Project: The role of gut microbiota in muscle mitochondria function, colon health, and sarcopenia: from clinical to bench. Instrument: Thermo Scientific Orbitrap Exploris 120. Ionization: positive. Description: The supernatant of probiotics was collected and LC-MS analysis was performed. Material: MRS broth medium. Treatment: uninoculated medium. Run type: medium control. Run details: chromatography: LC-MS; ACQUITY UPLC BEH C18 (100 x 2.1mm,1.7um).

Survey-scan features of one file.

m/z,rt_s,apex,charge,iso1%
724.5,19,4.0e6,-,-
772.5,19,2.6e6,-,-
923.1,20,8.2e6,1,89
725.5,20,7.2e6,-,-
922.6,20,7.1e6,-,-
599.9,20,7.1e6,-,-
758.5,20,6.6e6,1,74
975.7,20,6.5e6,-,-
888.6,20,6.4e6,-,-
583.4,20,6.3e6,-,-
539.4,20,6.3e6,-,-
742.6,20,6.1e6,-,-
935.7,20,6.0e6,-,-
540.4,20,5.9e6,-,-
892.1,20,5.7e6,-,-
714.5,20,5.5e6,-,-
930.6,20,5.5e6,-,-
891.6,20,5.2e6,-,-
840.6,20,5.2e6,-,-
796.6,20,5.1e6,-,-
900.6,20,5.1e6,-,-
803.5,20,5.0e6,-,-
711.5,20,5.0e6,-,-
539.9,20,4.3e6,-,-
495.4,20,4.1e6,-,-
841.1,20,3.9e6,-,-
931.1,20,3.8e6,-,-
798.6,20,3.5e6,-,-
1020.7,20,3.2e6,-,-
714.9,20,3.1e6,-,-
518.4,20,2.8e6,-,-
744.5,20,2.1e6,-,-
82.0,20,2.0e6,-,-
944.6,20,8.2e6,-,-
923.6,20,8.2e6,1,61
812.5,20,8.1e6,-,-
753.8,20,7.9e6,-,-
857.6,20,7.7e6,-,-
879.1,20,7.6e6,1,72
901.6,20,7.4e6,1,45
879.6,20,7.0e6,1,47
792.0,20,6.9e6,1,53
945.2,20,6.8e6,-,-
901.1,20,6.7e6,1,68
769.5,20,6.6e6,1,34
856.6,20,6.5e6,-,-
791.0,20,6.4e6,-,-
858.1,20,6.2e6,-,-
878.6,20,6.1e6,-,-
747.5,20,5.9e6,-,-
931.6,20,5.6e6,1,83
746.5,20,5.6e6,-,-
584.4,20,5.5e6,-,-
857.1,20,5.4e6,-,-
709.1,20,5.3e6,-,-
886.6,20,5.2e6,1,76
813.0,20,5.0e6,-,-
814.0,20,4.9e6,-,-
821.5,20,4.2e6,-,-
562.4,20,4.2e6,-,-
1134.8,20,4.1e6,-,-
836.1,20,3.7e6,-,-
489.9,20,3.6e6,-,-
776.9,20,3.4e6,-,-
723.8,20,3.1e6,-,-
743.9,20,2.8e6,-,-
584.9,20,2.7e6,-,-
756.0,20,2.5e6,-,-
91.9,20,2.4e6,-,-
96.7,20,2.3e6,-,-
89.4,20,2.2e6,-,-
967.7,21,8.0e6,-,-
1090.7,21,7.9e6,1,73
835.0,21,7.6e6,1,50
792.5,21,7.5e6,-,-
1091.2,21,7.3e6,-,-
586.7,21,6.8e6,-,-
968.2,21,6.1e6,-,-
695.1,21,6.0e6,-,-
710.2,21,5.9e6,-,-
768.9,21,5.4e6,-,-
768.5,21,5.3e6,-,-
724.9,21,5.2e6,-,-
724.2,21,5.2e6,-,-
709.8,21,4.9e6,-,-
821.2,21,4.7e6,-,-
1113.3,21,4.3e6,-,-
679.9,21,3.3e6,-,-
370.7,22,1.7e6,-,-
445.8,22,1.3e6,-,-
443.8,23,7.3e6,-,-
760.5,23,6.0e6,-,-
465.8,23,5.7e6,-,-
445.3,23,3.9e6,-,-
377.7,23,3.8e6,-,-
1107.3,23,2.8e6,-,-
1031.7,23,2.5e6,-,-
984.2,23,2.4e6,-,-
1072.3,23,2.4e6,-,-
1032.2,23,2.3e6,-,-
1010.2,23,2.0e6,-,-
1075.8,23,1.9e6,-,-
939.7,23,1.8e6,-,-
1119.8,23,1.6e6,-,-
817.2,23,1.4e6,-,-
355.2,23,1.0e6,-,-
399.7,24,7.9e6,-,-
421.8,24,7.8e6,-,-
1063.3,24,3.6e6,-,-
1062.8,24,3.5e6,-,-
379.7,24,3.1e6,-,-
1028.2,24,3.0e6,-,-
983.7,24,2.9e6,1,66
1027.7,24,2.8e6,-,-
357.2,24,2.8e6,-,-
477.3,24,2.7e6,-,-
1053.7,24,2.6e6,-,-
390.7,24,2.5e6,-,-
1076.3,24,2.3e6,-,-
1106.8,24,2.2e6,-,-
1097.8,24,2.0e6,-,-
1054.2,24,2.0e6,-,-
962.2,24,2.0e6,-,-
76.9,24,1.6e6,-,-
72.0,24,1.5e6,-,-
756.5,24,3.1e6,-,-
401.8,24,2.0e6,-,-
300.2,24,1.3e6,-,-
487.8,25,6.7e6,-,-
183.1,25,2.9e6,-,-
1076.8,26,8.3e6,1,106
1054.7,26,7.7e6,-,-
1068.2,26,7.5e6,-,-
805.6,26,7.4e6,-,-
1099.3,26,7.4e6,1,52
1120.8,26,6.3e6,1,90
1041.7,26,5.7e6,1,70
846.6,26,5.7e6,1,67
1090.3,26,5.5e6,-,-
800.6,26,5.2e6,-,-
1020.2,26,5.2e6,-,-
1063.7,26,5.0e6,1,59
1042.2,26,4.1e6,-,-
1020.7,26,3.9e6,-,-
171.1,26,3.6e6,-,-
802.6,26,3.4e6,-,-
834.6,26,7.3e6,-,-
1098.8,26,6.3e6,1,108
844.6,26,6.0e6,-,-
1121.3,26,5.6e6,1,64
818.6,26,5.3e6,-,-
848.0,26,5.1e6,-,-
1064.3,26,5.0e6,-,-
843.6,26,4.8e6,-,-
788.6,26,4.7e6,-,-
1107.8,26,4.3e6,1,57
1112.3,26,4.2e6,-,-
1086.3,26,4.2e6,-,-
817.6,26,4.1e6,-,-
1108.3,26,4.0e6,-,-
1085.8,26,4.0e6,1,65
1143.3,26,3.8e6,1,91
1129.8,26,3.3e6,1,65
1134.3,26,3.3e6,-,-
759.5,26,3.1e6,-,-
787.8,26,2.8e6,-,-
835.6,27,8.1e6,-,-
812.6,27,8.0e6,-,-
891.6,27,7.8e6,-,-
888.1,27,7.4e6,-,-
797.2,27,7.0e6,-,-
797.6,27,6.9e6,-,-
791.6,27,6.7e6,-,-
857.0,27,6.6e6,-,-
803.2,27,6.4e6,-,-
562.9,27,6.2e6,-,-
803.6,27,4.9e6,-,-
886.6,27,4.9e6,-,-
943.6,27,4.1e6,-,-
584.9,27,4.1e6,-,-
929.6,27,3.9e6,-,-
852.6,27,3.6e6,-,-
802.9,27,3.5e6,-,-
1142.8,27,3.5e6,1,104
1111.8,27,3.4e6,-,-
1130.3,27,3.1e6,-,-
1133.8,27,3.0e6,-,-
831.7,27,2.9e6,-,-
1164.8,27,2.8e6,-,-
866.6,27,2.6e6,-,-
808.6,27,2.6e6,-,-
1165.3,27,2.5e6,-,-
779.2,27,2.4e6,-,-
953.2,28,7.4e6,-,-
952.7,28,7.3e6,-,-
606.4,28,6.9e6,-,-
910.1,28,6.9e6,-,-
660.5,28,6.9e6,-,-
820.9,28,6.8e6,-,-
841.6,28,6.7e6,1,62
